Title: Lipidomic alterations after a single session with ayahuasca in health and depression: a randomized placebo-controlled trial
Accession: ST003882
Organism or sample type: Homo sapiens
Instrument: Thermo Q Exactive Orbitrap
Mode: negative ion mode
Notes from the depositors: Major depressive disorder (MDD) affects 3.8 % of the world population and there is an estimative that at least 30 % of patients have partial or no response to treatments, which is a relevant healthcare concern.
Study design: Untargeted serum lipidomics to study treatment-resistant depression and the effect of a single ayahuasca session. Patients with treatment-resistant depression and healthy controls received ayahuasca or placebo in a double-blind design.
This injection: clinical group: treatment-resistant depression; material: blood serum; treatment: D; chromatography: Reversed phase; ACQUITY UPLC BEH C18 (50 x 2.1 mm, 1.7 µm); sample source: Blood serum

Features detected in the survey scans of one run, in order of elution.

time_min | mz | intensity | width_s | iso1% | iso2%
8.94 | 141.062 | 1.8e5 | 82 | - | -
8.94 | 200.174 | 1.6e5 | 10 | - | -
8.94 | 203.991 | 1.5e5 | 9 | - | -
8.94 | 176.981 | 1.2e5 | 7 | - | -
8.94 | 415.198 | 1.2e5 | 6 | - | -
8.95 | 693.302 | 2.9e5 | 33 | - | -
8.95 | 548.298 | 2.4e5 | 15 | - | -
8.95 | 816.575 | 1.9e5 | 12 | - | -
8.95 | 487.209 | 1.7e5 | 12 | - | -
8.95 | 331.176 | 1.7e5 | 8 | - | -
8.95 | 479.305 | 1.6e5 | 8 | - | -
8.95 | 695.247 | 1.4e5 | 6 | - | -
8.96 | 300.081 | 2.0e5 | 31 | - | -
8.96 | 113.061 | 1.6e5 | 15 | - | -
8.96 | 592.321 | 1.6e5 | 6 | - | -
8.96 | 495.318 | 1.5e5 | 8 | - | -
8.97 | 522.238 | 2.0e5 | 26 | - | -
8.97 | 116.579 | 1.7e5 | 27 | - | -
8.97 | 178.124 | 1.2e5 | 13 | - | -
8.97 | 289.129 | 1.1e5 | 11 | - | -
8.97 | 293.891 | 1.1e5 | 7 | - | -
8.97 | 347.171 | 1.0e5 | 4 | - | -
8.98 | 141.024 | 2.9e5 | 7 | - | -
8.98 | 563.275 | 2.9e5 | 52 | - | -
8.98 | 112.982 | 1.4e5 | 7 | - | -
8.98 | 257.103 | 1.2e5 | 9 | - | -
8.98 | 245.997 | 1.0e5 | 5 | - | -
9.00 | 671.296 | 2.8e5 | 14 | - | -
9.00 | 408.286 | 2.1e5 | 11 | - | -
9.00 | 196.994 | 2.0e5 | 63 | - | -
9.00 | 299.150 | 1.8e5 | 17 | - | -
9.00 | 370.869 | 1.6e5 | 14 | - | -
9.00 | 259.119 | 1.5e5 | 20 | - | -
9.00 | 387.330 | 1.4e5 | 6 | - | -
9.00 | 226.145 | 1.1e5 | 6 | - | -
9.01 | 454.292 | 3.6e5 | 13 | - | -
9.01 | 141.011 | 2.5e5 | 6 | - | -
9.01 | 621.208 | 2.4e5 | 16 | - | -
9.01 | 375.203 | 1.9e5 | 6 | - | -
9.01 | 364.986 | 1.6e5 | 4 | - | -
9.01 | 356.965 | 1.4e5 | 6 | - | -
9.01 | 448.997 | 1.4e5 | 15 | - | -
9.01 | 301.130 | 9.9e4 | 8 | - | -
9.02 | 495.345 | 2.9e5 | 6 | - | -
9.02 | 519.349 | 2.4e5 | 30 | - | -
9.02 | 449.099 | 1.9e5 | 4 | - | -
9.02 | 227.165 | 1.8e5 | 30 | - | -
9.02 | 116.204 | 1.7e5 | 60 | - | -
9.02 | 419.229 | 1.3e5 | 12 | - | -
9.02 | 403.197 | 1.2e5 | 6 | - | -
9.02 | 280.974 | 1.1e5 | 6 | - | -
9.03 | 508.481 | 2.1e5 | 15 | - | -
9.03 | 441.018 | 2.0e5 | 6 | - | -
9.03 | 766.288 | 2.0e5 | 35 | - | -
9.03 | 116.080 | 1.5e5 | 22 | - | -
9.03 | 117.056 | 1.1e5 | 9 | - | -
9.04 | 202.029 | 3.6e5 | 9 | - | -
9.04 | 345.155 | 1.9e5 | 11 | - | -
9.04 | 283.192 | 1.6e5 | 66 | - | -
9.04 | 269.013 | 1.4e5 | 6 | - | -
9.04 | 329.233 | 1.1e5 | 6 | - | -
9.04 | 248.080 | 9.0e4 | 4 | - | -
9.06 | 641.262 | 3.3e5 | 27 | - | -
9.06 | 826.597 | 2.2e5 | 5 | - | -
9.06 | 377.004 | 2.1e5 | 13 | - | -
9.06 | 203.029 | 2.1e5 | 22 | - | -
9.06 | 217.108 | 2.0e5 | 6 | - | -
9.06 | 509.316 | 2.0e5 | 21 | - | -
9.06 | 391.306 | 1.8e5 | 26 | - | -
9.06 | 776.616 | 1.8e5 | 7 | - | -
9.06 | 565.267 | 1.7e5 | 9 | - | -
9.06 | 360.017 | 1.6e5 | 22 | - | -
9.06 | 460.330 | 1.5e5 | 18 | - | -
9.06 | 371.208 | 1.5e5 | 14 | - | -
9.07 | 341.196 | 1.8e5 | 7 | - | -
9.07 | 484.313 | 1.7e5 | 4 | - | -
9.07 | 209.067 | 1.5e5 | 7 | - | -
9.07 | 357.191 | 1.4e5 | 6 | - | -
9.07 | 197.309 | 9.5e4 | 3 | - | -
9.08 | 537.487 | 1.6e5 | 6 | - | -
9.08 | 169.017 | 1.5e5 | 9 | - | -
9.08 | 605.250 | 1.5e5 | 4 | - | -
9.08 | 271.191 | 1.4e5 | 7 | - | -
9.08 | 259.155 | 1.4e5 | 27 | - | -
9.08 | 526.313 | 1.2e5 | 12 | - | -
9.09 | 597.218 | 2.4e5 | 33 | - | -
9.09 | 691.339 | 2.2e5 | 23 | - | -
9.09 | 466.039 | 1.8e5 | 17 | - | -
9.09 | 390.914 | 1.4e5 | 20 | - | -
9.09 | 267.233 | 1.3e5 | 9 | - | -
9.09 | 225.113 | 1.2e5 | 9 | - | -
9.09 | 148.970 | 1.2e5 | 4 | - | -
9.10 | 224.993 | 1.7e5 | 11 | - | -
9.12 | 465.253 | 2.6e5 | 18 | - | -
9.12 | 285.207 | 1.9e5 | 5 | - | -
9.12 | 243.160 | 1.6e5 | 12 | - | -
9.12 | 658.373 | 1.5e5 | 14 | - | -
9.12 | 495.318 | 1.5e5 | 6 | - | -
9.12 | 112.982 | 1.5e5 | 7 | - | -
9.12 | 301.011 | 1.4e5 | 7 | - | -
